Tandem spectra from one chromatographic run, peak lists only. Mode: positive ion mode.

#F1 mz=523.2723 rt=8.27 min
strong (>30%): 521.3444 523.2712
medium (5-30%): 203.1539 269.1973 435.2560 449.2261 476.3253 493.2547 499.7703 502.3167

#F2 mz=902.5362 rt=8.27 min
strong (>30%): 498.2753 499.2774 500.2705
medium (5-30%): 203.1536 501.2736
weak (<5%): 367.2352 433.2928 498.3589 523.7487 900.4490

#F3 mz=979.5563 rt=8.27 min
strong (>30%): 498.2745 499.2784 500.2731 501.2752
medium (5-30%): 502.2784

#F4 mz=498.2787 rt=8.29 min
strong (>30%): 498.2751
weak (<5%): 381.2017 441.2212 495.2643 495.7670 496.2647 496.7642

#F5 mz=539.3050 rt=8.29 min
strong (>30%): 539.3023
medium (5-30%): 421.2384 422.2394 434.2460 435.2540 436.2581 451.2505 494.2632 507.2751 508.2794

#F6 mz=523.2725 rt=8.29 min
strong (>30%): 523.2697
medium (5-30%): 432.2240 434.2482 449.2314 493.2561 494.2607 502.3329 505.2555 507.5007 521.3475

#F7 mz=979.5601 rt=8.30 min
strong (>30%): 498.2751 499.2766 500.2733 501.2752
medium (5-30%): 502.2771
weak (<5%): 381.2039

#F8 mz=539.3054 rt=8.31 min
strong (>30%): 539.3028
medium (5-30%): 421.2373 434.2452 435.2532 436.2591 451.2475 507.2760 508.2776
weak (<5%): 422.2436 494.2631

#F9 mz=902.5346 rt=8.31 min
strong (>30%): 498.2756 499.2780 500.2722
medium (5-30%): 501.2706
weak (<5%): 186.1268 285.2163 307.2010 367.2304 427.2461 502.2733

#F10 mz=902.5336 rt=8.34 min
strong (>30%): 498.2737 499.2764 500.2716
medium (5-30%): 367.2182 427.2387 428.2583 501.2697
weak (<5%): 321.1792 502.2558 504.3063

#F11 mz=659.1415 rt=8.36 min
strong (>30%): 422.1162 424.1159 659.1391
medium (5-30%): 234.0577 363.0486 423.1194 425.1105 551.0999 553.1071 623.1609

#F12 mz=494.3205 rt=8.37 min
strong (>30%): 203.1542 299.1986 494.3146
medium (5-30%): 165.0879 173.1316 194.1585 253.1964 300.1997 359.2175 478.3061

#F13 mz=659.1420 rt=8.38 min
strong (>30%): 422.1169 423.1189 623.1598 659.1397
medium (5-30%): 224.0367 234.0558 424.1121 425.1146 551.1021 625.1578

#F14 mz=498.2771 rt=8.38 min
strong (>30%): 299.2007 321.1810 381.2031 441.2236 498.2731
medium (5-30%): 239.1398 359.2137 413.2280 480.3080 496.3185

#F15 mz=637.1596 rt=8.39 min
strong (>30%): 166.0323 184.0424 212.0744
medium (5-30%): 167.0363 185.0455 202.0542 426.0916 436.1098 438.1097 637.1576

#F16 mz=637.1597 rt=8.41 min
strong (>30%): 166.0315 184.0422 212.0759 637.1562
medium (5-30%): 167.0352 185.0470 202.0534 213.0734 426.0894 436.1145

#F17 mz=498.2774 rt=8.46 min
strong (>30%): 299.2008 381.2041 441.2267
medium (5-30%): 189.1254 253.1938 321.1815 322.1869 382.2075 413.2305 496.3178

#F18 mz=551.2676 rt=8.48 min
strong (>30%): 551.2657
medium (5-30%): 105.0722 189.9857 435.2475 436.2539 462.2371 505.2591 524.2753 533.2594 536.2294

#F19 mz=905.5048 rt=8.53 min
strong (>30%): 321.1816 381.2033 501.2458 502.2498
medium (5-30%): 145.0993 322.1817 399.2254 427.2409 441.2254 442.2261

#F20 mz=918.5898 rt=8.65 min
strong (>30%): 518.2971 519.3040 520.2978 789.9905
medium (5-30%): 203.1535 361.1888 390.2597 420.2882 521.3029 916.5610

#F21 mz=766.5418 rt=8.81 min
strong (>30%): 420.2872 421.2907
medium (5-30%): 309.2167 369.2386 422.2856
weak (<5%): 370.2455 422.3353 445.2689 459.2298 584.4249

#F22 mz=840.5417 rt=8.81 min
strong (>30%): 323.1985 383.2185 420.2868 421.2911 443.2417
medium (5-30%): 295.2046 324.2036 355.2218 384.2177 444.2414

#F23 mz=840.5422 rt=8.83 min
strong (>30%): 383.2203 420.2872 443.2420
medium (5-30%): 323.1974 324.1994 384.2218 421.2884 444.2439
weak (<5%): 355.2207 422.2892

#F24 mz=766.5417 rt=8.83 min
strong (>30%): 420.2871 421.2893
medium (5-30%): 309.2196 367.2246 369.2401 422.2921
weak (<5%): 161.1312 365.2690 368.2300 370.2414

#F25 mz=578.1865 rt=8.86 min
strong (>30%): 553.2813 576.1879 578.1810
medium (5-30%): 421.2359 493.2587 494.2632 552.2778 554.2925 575.4046 576.2695

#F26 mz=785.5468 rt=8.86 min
strong (>30%): 388.2444 389.2490 420.2856
medium (5-30%): 323.1957 369.2322 390.2493 391.2650 421.2870 783.4632
weak (<5%): 443.2376

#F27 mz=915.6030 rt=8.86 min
strong (>30%): 420.2856 518.2990 519.3019 520.2987
medium (5-30%): 203.1510 362.1862 364.1843 500.2878 521.3047 577.1641

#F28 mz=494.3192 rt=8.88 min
strong (>30%): 194.1530 478.3062 494.3160
medium (5-30%): 105.0696 107.0811 159.1163 177.1279 203.1540 460.2979 479.3122

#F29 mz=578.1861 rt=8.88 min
strong (>30%): 553.2808 576.1849 578.1821
medium (5-30%): 285.1741 302.2079 421.2377 422.2478 493.2489 494.2682 495.3717

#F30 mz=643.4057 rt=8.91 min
strong (>30%): 341.1782
medium (5-30%): 327.2146 342.1818 343.1789 344.2098 359.1871 499.2427 503.2439 540.2349 641.2555

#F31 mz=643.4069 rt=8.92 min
strong (>30%): 341.1795
medium (5-30%): 176.1436 325.2076 342.1821 359.1919 640.3878 641.2598 641.3048 641.3388 641.4272

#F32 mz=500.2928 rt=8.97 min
strong (>30%): 500.2884
medium (5-30%): 105.0682 203.1525 269.1973
weak (<5%): 143.1581 205.0992 267.1610 317.1775 486.3453 498.6102

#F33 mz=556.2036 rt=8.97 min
strong (>30%): 177.1268 194.1528 536.1913 538.1868 553.3160 554.3171 556.1993
medium (5-30%): 135.1151 176.1394 554.1976

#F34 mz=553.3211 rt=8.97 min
strong (>30%): 177.1255 194.1531 538.1901 553.3148
medium (5-30%): 159.1152 195.1593 535.3076 536.1918 537.1957 551.2674

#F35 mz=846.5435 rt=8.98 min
strong (>30%): 500.2903 502.2867
medium (5-30%): 498.2957 499.2626 499.3001 501.2910 503.2856 576.1669 808.0027
weak (<5%): 460.2941

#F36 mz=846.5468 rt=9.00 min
strong (>30%): 500.2903 502.2862
medium (5-30%): 501.2922 503.2886
weak (<5%): 203.1551 498.2762 501.2331 501.3519 807.9930 822.3773

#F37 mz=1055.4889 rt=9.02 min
strong (>30%): 500.2906 501.2912 502.2886 576.1845 578.1801 580.1829
medium (5-30%): 503.2869 577.1891 579.1830 581.2166

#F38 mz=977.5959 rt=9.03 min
strong (>30%): 500.2893 502.2885
medium (5-30%): 501.2942 503.2964 578.1740 974.6207
weak (<5%): 502.1293 504.2849 576.1929 977.6061

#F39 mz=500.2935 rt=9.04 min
strong (>30%): 500.2907
weak (<5%): 105.0736 144.0757 203.1538 219.1489 262.1410 273.1725 402.7814 485.8367 493.3243

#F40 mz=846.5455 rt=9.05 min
strong (>30%): 500.2894 501.2929 502.2888
medium (5-30%): 503.2895

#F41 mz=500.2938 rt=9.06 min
strong (>30%): 500.2900
medium (5-30%): 203.1524
weak (<5%): 105.0688 402.2660 466.3301 485.3519 493.8299 498.2745 498.3259 498.4089

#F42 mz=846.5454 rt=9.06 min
strong (>30%): 500.2899 502.2870
medium (5-30%): 501.2937 503.2905
weak (<5%): 504.2891

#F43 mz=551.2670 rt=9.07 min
strong (>30%): 159.1169 194.1559 536.1917 551.2642
medium (5-30%): 135.1217 177.1265 461.2315 533.2631 534.2526 549.2418

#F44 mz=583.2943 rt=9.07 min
strong (>30%): 580.1844 581.3075 583.2898
medium (5-30%): 481.2296 496.2497 501.2960 508.2782 553.2751 555.2577 581.1816

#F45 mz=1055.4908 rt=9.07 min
strong (>30%): 500.2891 501.2929 502.2875 576.1816 578.1825 579.1853 580.1843
medium (5-30%): 503.2852 503.3419 577.1887

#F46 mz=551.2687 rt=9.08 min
strong (>30%): 194.1523 551.2637
medium (5-30%): 135.1200 177.1264 195.1357 495.2769 533.2557 534.2584 536.1895 538.1871

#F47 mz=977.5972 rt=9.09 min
strong (>30%): 500.2901 501.2907 502.2887
medium (5-30%): 503.2919
weak (<5%): 479.3120 500.3604 578.1785 977.6025

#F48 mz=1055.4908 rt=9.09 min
strong (>30%): 500.2896 501.2915 502.2871 576.1822 577.1870 578.1821 579.1855
medium (5-30%): 503.2925 580.1751 581.1736

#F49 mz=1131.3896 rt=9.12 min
strong (>30%): 576.1850 578.1822
medium (5-30%): 577.1838 579.1849 580.1805 1131.3778
weak (<5%): 576.9111 581.1801

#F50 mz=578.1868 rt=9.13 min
strong (>30%): 576.1846 578.1813
weak (<5%): 460.2809

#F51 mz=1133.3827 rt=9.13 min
strong (>30%): 576.1853 578.1834 579.1857
medium (5-30%): 577.1865 580.1804 581.1830
weak (<5%): 1131.3704 1133.3755

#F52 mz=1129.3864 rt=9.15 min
strong (>30%): 576.1846 578.1819
medium (5-30%): 577.1876 579.1857 580.1796
weak (<5%): 348.6764 527.3225 576.4025 581.1875

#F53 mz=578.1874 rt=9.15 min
strong (>30%): 576.1835 578.1819
medium (5-30%): 460.2809
weak (<5%): 258.1458 496.2587

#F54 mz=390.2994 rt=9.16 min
strong (>30%): 390.2970
medium (5-30%): 149.0216 179.0731 230.1567 250.1261 311.1483 313.1467 388.2304
weak (<5%): 173.0373 360.2347

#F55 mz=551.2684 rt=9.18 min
strong (>30%): 551.2647
medium (5-30%): 194.1518 299.1939 460.2242 463.2102 523.2651 533.2524 534.2590
weak (<5%): 461.2307 536.1924

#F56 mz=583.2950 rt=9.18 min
strong (>30%): 583.2902
medium (5-30%): 423.2150 424.2207 496.2394 549.2435 555.2562 555.2891 556.2561 580.1793 581.2809

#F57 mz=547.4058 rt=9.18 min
strong (>30%): 293.1777 311.1882 312.1910 329.2013 533.2520
medium (5-30%): 294.1765 460.2305 461.2327 523.2711 547.4042

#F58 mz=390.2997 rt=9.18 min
strong (>30%): 390.2972
medium (5-30%): 105.0699 109.1046 122.0946 147.1176 189.1663 190.1267 246.1817 352.2629 388.2361

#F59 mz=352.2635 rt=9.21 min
strong (>30%): 352.2604
medium (5-30%): 189.0051 309.1482 311.1526 329.1619 331.1587
weak (<5%): 165.0242 170.9957 174.9866 313.1474

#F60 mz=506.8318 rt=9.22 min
strong (>30%): 237.2205 255.2309 506.8286
medium (5-30%): 163.1485 219.2096 256.2336 473.4345 491.4473 503.2880 504.2932

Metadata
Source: Cyanobacteria
Acquired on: maXis
Preparation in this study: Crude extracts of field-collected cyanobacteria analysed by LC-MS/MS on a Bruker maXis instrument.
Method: maXis LC-MS/MS
Material: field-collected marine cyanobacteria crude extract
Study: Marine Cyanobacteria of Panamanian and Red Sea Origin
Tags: cyanobacteria
